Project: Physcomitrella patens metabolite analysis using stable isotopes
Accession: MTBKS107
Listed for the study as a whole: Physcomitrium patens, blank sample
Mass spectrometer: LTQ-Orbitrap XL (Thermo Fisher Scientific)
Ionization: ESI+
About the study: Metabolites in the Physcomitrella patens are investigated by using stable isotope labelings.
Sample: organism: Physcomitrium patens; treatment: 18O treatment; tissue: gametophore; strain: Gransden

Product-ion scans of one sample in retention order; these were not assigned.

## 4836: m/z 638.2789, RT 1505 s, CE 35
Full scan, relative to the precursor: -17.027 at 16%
457.265;0.04, 472.156;0.04, 473.222;0.05, 474.307;0.07, 475.272;0.10, 501.281;0.05, 590.297;0.05, 591.542;0.06, 592.333;0.18, 609.360;0.09, 610.331;0.27, 618.304;0.12, 619.372;0.20, 620.274;1.00

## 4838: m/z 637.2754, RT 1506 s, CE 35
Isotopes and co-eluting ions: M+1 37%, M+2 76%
454.244;0.07, 472.203;0.21, 473.291;0.06, 474.252;0.12, 480.222;0.05, 482.273;0.04, 498.233;0.05, 500.234;0.05, 589.219;0.20, 590.364;0.09, 591.348;0.15, 592.291;0.08, 607.251;0.24, 608.453;0.14, 609.274;0.21, 610.289;0.08, 617.226;1.00, 618.265;0.38, 619.234;0.99, 620.237;0.26

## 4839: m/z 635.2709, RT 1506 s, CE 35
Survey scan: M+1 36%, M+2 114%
454.249;0.05, 472.218;0.13, 498.218;0.05, 589.266;0.20, 607.173;0.25, 617.166;1.00

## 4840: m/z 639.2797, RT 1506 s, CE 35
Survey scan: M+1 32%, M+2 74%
456.268;0.05, 474.279;0.11, 476.226;0.08, 484.283;0.06, 502.222;0.05, 591.184;0.12, 592.421;0.05, 593.396;0.13, 610.633;0.13, 611.273;0.24, 618.496;0.05, 619.264;0.26, 620.238;0.23, 621.248;1.00

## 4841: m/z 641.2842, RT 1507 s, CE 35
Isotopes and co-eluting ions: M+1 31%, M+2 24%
458.255;0.06, 476.280;0.21, 486.337;0.06, 504.305;0.07, 592.502;0.04, 593.278;0.18, 595.266;0.10, 612.400;0.12, 613.225;0.36, 620.468;0.12, 621.318;0.45, 622.262;0.22, 623.252;1.00

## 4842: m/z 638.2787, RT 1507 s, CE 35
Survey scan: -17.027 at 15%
457.275;0.04, 472.277;0.06, 473.235;0.05, 474.187;0.12, 475.249;0.12, 483.184;0.05, 500.135;0.04, 501.202;0.06, 590.261;0.04, 591.380;0.11, 592.314;0.20, 609.214;0.19, 610.198;0.36, 617.172;0.06, 618.442;0.21, 619.465;0.62, 620.236;1.00

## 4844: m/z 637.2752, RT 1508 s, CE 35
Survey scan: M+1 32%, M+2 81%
454.247;0.06, 472.176;0.20, 473.199;0.06, 474.206;0.10, 482.189;0.04, 498.157;0.05, 500.169;0.05, 589.260;0.19, 590.342;0.07, 591.277;0.14, 592.275;0.06, 607.258;0.26, 608.400;0.11, 609.247;0.21, 610.294;0.08, 617.196;1.00, 618.197;0.47, 619.274;0.98, 620.249;0.26

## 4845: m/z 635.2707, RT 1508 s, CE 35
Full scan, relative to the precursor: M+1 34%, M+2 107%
454.183;0.06, 472.178;0.13, 480.198;0.04, 498.164;0.05, 589.260;0.19, 607.189;0.25, 617.180;1.00

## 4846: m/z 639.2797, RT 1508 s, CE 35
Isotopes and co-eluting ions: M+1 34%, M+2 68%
456.305;0.04, 474.197;0.12, 476.207;0.08, 484.115;0.06, 502.314;0.06, 591.332;0.11, 593.154;0.18, 610.603;0.10, 611.354;0.27, 619.243;0.29, 620.426;0.19, 621.264;1.00

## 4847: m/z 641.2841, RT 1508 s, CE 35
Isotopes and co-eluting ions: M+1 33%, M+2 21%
458.307;0.06, 476.242;0.19, 486.260;0.06, 504.285;0.06, 592.507;0.05, 593.291;0.18, 594.364;0.04, 595.291;0.08, 612.354;0.11, 613.250;0.34, 620.247;0.10, 621.298;0.47, 622.213;0.29, 623.231;1.00

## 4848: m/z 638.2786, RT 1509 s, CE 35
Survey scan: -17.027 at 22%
473.191;0.06, 474.208;0.08, 475.175;0.10, 483.290;0.04, 501.160;0.04, 590.247;0.05, 591.457;0.07, 592.362;0.18, 609.401;0.12, 610.305;0.27, 618.409;0.17, 619.385;0.26, 620.246;1.00

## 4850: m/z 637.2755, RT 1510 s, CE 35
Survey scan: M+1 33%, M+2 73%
454.268;0.07, 456.346;0.05, 472.207;0.14, 473.227;0.04, 474.223;0.09, 498.163;0.04, 500.250;0.04, 589.244;0.16, 590.324;0.05, 591.280;0.12, 592.279;0.05, 607.219;0.21, 608.249;0.08, 609.227;0.20, 610.300;0.07, 617.276;0.98, 618.237;0.39, 619.225;1.00, 620.320;0.27

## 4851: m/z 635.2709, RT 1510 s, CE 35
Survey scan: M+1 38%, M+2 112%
454.298;0.05, 472.164;0.13, 480.245;0.04, 498.224;0.05, 589.336;0.18, 607.223;0.26, 617.198;1.00

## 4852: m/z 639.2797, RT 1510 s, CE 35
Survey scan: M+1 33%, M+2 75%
474.128;0.14, 476.349;0.08, 502.210;0.07, 591.405;0.09, 593.306;0.14, 610.409;0.08, 611.374;0.28, 618.657;0.10, 619.310;0.22, 620.441;0.32, 621.295;1.00

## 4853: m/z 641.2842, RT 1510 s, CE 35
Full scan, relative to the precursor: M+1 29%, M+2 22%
458.056;0.08, 475.437;0.04, 476.230;0.19, 478.211;0.04, 486.338;0.05, 504.229;0.07, 592.599;0.05, 593.381;0.18, 594.516;0.04, 595.347;0.09, 612.411;0.12, 613.284;0.36, 620.479;0.14, 621.230;0.48, 622.426;0.40, 623.314;1.00

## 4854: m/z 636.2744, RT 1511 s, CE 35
473.201;0.10, 499.180;0.05, 590.280;0.14, 607.239;0.05, 608.230;0.23, 618.143;1.00

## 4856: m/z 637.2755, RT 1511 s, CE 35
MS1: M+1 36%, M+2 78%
454.178;0.04, 472.232;0.16, 473.208;0.04, 474.237;0.09, 482.227;0.04, 498.206;0.06, 500.153;0.06, 589.252;0.14, 590.448;0.06, 591.285;0.11, 592.275;0.05, 607.293;0.23, 608.341;0.10, 609.246;0.22, 610.328;0.07, 617.255;1.00, 618.251;0.43, 619.228;0.98, 620.225;0.26

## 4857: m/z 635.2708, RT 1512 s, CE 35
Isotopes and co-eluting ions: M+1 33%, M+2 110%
454.196;0.04, 472.226;0.10, 480.216;0.04, 498.092;0.05, 589.268;0.14, 607.222;0.26, 617.221;1.00

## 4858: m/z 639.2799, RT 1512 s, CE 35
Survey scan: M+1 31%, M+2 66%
474.182;0.13, 476.284;0.07, 484.286;0.05, 502.278;0.05, 591.169;0.10, 592.278;0.04, 593.309;0.11, 610.456;0.09, 611.213;0.27, 618.378;0.05, 619.280;0.30, 620.368;0.24, 621.263;1.00

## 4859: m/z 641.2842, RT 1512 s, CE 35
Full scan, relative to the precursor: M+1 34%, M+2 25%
458.328;0.05, 475.461;0.06, 476.291;0.16, 486.363;0.05, 504.229;0.07, 593.290;0.17, 595.357;0.09, 612.249;0.12, 613.218;0.39, 620.303;0.13, 621.275;0.55, 622.455;0.46, 623.261;1.00

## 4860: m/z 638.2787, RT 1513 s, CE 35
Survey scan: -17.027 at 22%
457.253;0.04, 472.237;0.05, 473.180;0.05, 474.266;0.13, 475.260;0.09, 482.294;0.04, 483.340;0.04, 500.242;0.06, 501.157;0.05, 591.323;0.12, 592.254;0.17, 609.234;0.27, 610.341;0.35, 617.218;0.10, 618.232;0.18, 619.314;0.75, 620.224;1.00

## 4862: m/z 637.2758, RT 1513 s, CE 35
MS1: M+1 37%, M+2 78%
454.226;0.04, 472.115;0.11, 474.314;0.07, 498.206;0.04, 589.283;0.12, 590.526;0.07, 591.322;0.09, 607.225;0.22, 608.262;0.08, 609.272;0.19, 610.303;0.07, 617.235;1.00, 618.402;0.46, 619.308;0.82, 620.271;0.19

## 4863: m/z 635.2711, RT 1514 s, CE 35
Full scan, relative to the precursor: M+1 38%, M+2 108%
472.261;0.10, 589.261;0.12, 607.222;0.24, 617.205;1.00

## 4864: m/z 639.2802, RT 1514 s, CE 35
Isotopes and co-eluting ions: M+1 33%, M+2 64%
474.095;0.10, 476.242;0.07, 502.218;0.06, 591.302;0.08, 593.294;0.09, 610.387;0.07, 611.293;0.29, 619.185;0.36, 620.394;0.19, 621.274;1.00

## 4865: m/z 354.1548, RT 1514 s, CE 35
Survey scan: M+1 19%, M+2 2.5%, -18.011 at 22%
336.077;1.00

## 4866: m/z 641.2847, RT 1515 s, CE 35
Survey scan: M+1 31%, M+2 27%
458.237;0.05, 476.277;0.14, 486.243;0.04, 504.191;0.07, 593.285;0.13, 595.335;0.07, 612.258;0.09, 613.249;0.36, 620.672;0.19, 621.323;0.42, 622.442;0.33, 623.291;1.00

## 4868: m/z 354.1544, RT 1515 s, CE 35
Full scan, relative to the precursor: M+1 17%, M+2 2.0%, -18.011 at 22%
336.031;1.00

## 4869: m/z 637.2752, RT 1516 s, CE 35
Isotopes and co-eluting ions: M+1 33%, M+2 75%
472.283;0.05, 474.246;0.09, 500.285;0.05, 591.325;0.10, 608.438;0.07, 609.228;0.22, 617.182;0.17, 618.326;0.23, 619.256;1.00

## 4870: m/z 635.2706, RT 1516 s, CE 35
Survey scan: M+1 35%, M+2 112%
472.273;0.09, 498.081;0.06, 589.211;0.13, 607.225;0.23, 617.218;1.00

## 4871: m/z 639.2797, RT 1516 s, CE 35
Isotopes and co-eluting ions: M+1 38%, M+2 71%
474.216;0.08, 476.296;0.06, 502.240;0.05, 591.261;0.08, 593.311;0.09, 610.261;0.05, 611.369;0.28, 619.147;0.32, 620.396;0.24, 621.275;1.00

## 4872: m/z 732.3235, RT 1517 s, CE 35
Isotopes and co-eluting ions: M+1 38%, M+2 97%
444.223;1.00

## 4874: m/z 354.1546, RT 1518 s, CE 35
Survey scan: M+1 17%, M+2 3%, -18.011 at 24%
336.062;1.00

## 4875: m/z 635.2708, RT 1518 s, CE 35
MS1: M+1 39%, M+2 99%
472.219;0.08, 498.242;0.05, 589.230;0.11, 606.718;0.04, 607.325;0.16, 617.217;1.00

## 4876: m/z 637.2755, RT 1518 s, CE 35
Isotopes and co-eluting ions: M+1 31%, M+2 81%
472.216;0.05, 474.306;0.10, 500.295;0.05, 591.300;0.12, 608.234;0.07, 609.228;0.24, 617.294;0.15, 618.437;0.38, 619.285;1.00

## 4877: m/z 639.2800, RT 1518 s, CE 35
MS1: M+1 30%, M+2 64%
414.243;0.05, 474.093;0.09, 476.297;0.05, 484.216;0.04, 502.273;0.04, 591.269;0.06, 593.376;0.10, 610.641;0.09, 611.403;0.20, 619.158;0.29, 620.503;0.20, 621.247;1.00

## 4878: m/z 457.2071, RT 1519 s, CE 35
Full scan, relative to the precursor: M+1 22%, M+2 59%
135.040;0.04, 191.071;0.40, 209.075;1.00, 420.913;0.11, 438.313;0.09, 439.051;0.73

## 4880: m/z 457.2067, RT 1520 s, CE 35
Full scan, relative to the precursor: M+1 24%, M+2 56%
173.219;0.07, 191.120;0.35, 209.075;1.00, 420.851;0.08, 438.428;0.09, 439.041;0.31

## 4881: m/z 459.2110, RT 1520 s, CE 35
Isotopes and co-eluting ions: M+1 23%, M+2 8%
135.148;0.05, 173.202;0.09, 191.194;0.51, 209.056;0.23, 210.048;0.05, 211.075;1.00, 415.336;0.06, 423.060;0.15, 439.084;0.06, 440.955;1.00

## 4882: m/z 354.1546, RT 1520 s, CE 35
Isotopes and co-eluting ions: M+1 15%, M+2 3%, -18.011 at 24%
336.068;1.00

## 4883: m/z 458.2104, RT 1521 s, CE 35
191.028;0.11, 192.115;0.21, 209.047;0.50, 210.071;0.55, 291.186;0.04, 311.054;0.11, 329.253;0.06, 337.366;0.04, 409.974;0.04, 412.204;0.09, 414.153;0.05, 421.475;0.05, 422.142;0.11, 430.106;0.06, 438.084;0.09, 439.475;0.11, 440.081;1.00

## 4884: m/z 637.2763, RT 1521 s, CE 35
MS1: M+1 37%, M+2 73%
414.262;0.07, 472.206;0.05, 474.247;0.11, 500.163;0.05, 591.254;0.09, 608.168;0.04, 609.240;0.20, 617.198;0.15, 618.404;0.23, 619.258;1.00

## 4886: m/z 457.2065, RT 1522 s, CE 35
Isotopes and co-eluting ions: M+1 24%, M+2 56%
173.151;0.06, 191.089;0.35, 209.087;1.00, 421.022;0.06, 438.367;0.10, 439.023;0.27

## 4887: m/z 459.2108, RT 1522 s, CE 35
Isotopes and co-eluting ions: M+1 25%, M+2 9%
134.989;0.05, 173.207;0.08, 191.102;0.43, 193.235;0.05, 209.089;0.17, 211.065;1.00, 423.030;0.11, 439.095;0.06, 440.935;0.88

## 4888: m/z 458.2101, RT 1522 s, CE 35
191.016;0.18, 192.225;0.19, 209.058;0.22, 210.092;0.31, 311.338;0.06, 329.273;0.15, 337.285;0.04, 390.032;0.09, 392.215;0.05, 396.378;0.06, 411.925;0.05, 421.934;0.16, 430.430;0.05, 438.102;0.10, 439.490;0.22, 440.272;1.00, 449.078;0.06, 449.782;0.05

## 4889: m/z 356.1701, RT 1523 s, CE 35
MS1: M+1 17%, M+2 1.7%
191.066;0.04, 209.032;0.09, 310.112;0.13, 338.100;1.00

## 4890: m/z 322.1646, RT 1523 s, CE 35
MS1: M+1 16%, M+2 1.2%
130.155;0.06, 147.173;0.07, 148.138;0.15, 175.113;0.77, 196.028;0.06, 210.089;0.05, 214.041;1.00, 228.087;0.32, 276.197;0.24, 286.085;0.06, 304.148;0.56

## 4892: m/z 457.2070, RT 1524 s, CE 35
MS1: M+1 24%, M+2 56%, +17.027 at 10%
173.201;0.06, 191.157;0.36, 209.019;1.00, 248.902;0.04, 421.154;0.05, 438.041;0.06, 438.914;0.43

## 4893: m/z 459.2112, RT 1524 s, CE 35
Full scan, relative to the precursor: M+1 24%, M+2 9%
135.095;0.06, 173.182;0.07, 191.138;0.43, 193.226;0.06, 209.048;0.21, 211.006;1.00, 423.096;0.08, 438.972;0.08, 440.131;0.08, 441.009;0.82

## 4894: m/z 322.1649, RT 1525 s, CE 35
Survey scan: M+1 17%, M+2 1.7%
130.028;0.06, 133.094;0.08, 147.112;0.06, 148.045;0.14, 175.141;0.76, 196.041;0.05, 210.115;0.05, 214.067;1.00, 228.001;0.30, 276.211;0.19, 286.199;0.05, 304.130;0.50

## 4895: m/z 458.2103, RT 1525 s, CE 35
191.069;0.20, 192.218;0.22, 209.035;0.26, 210.053;0.31, 297.291;0.05, 311.021;0.06, 329.224;0.04, 354.256;0.04, 376.293;0.05, 386.152;0.05, 394.351;0.05, 412.200;0.06, 414.312;0.06, 420.084;0.07, 422.238;0.21, 438.094;0.10, 439.452;0.23, 440.102;1.00

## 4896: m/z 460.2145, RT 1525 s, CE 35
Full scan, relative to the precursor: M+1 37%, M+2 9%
191.211;0.13, 192.132;0.20, 209.180;0.07, 210.266;0.08, 211.198;0.25, 212.110;0.31, 295.291;0.07, 313.202;0.10, 331.174;0.05, 396.237;0.04, 398.202;0.04, 414.230;0.07, 424.270;0.08, 440.002;0.16, 441.974;1.00, 450.685;0.05, 451.358;0.05
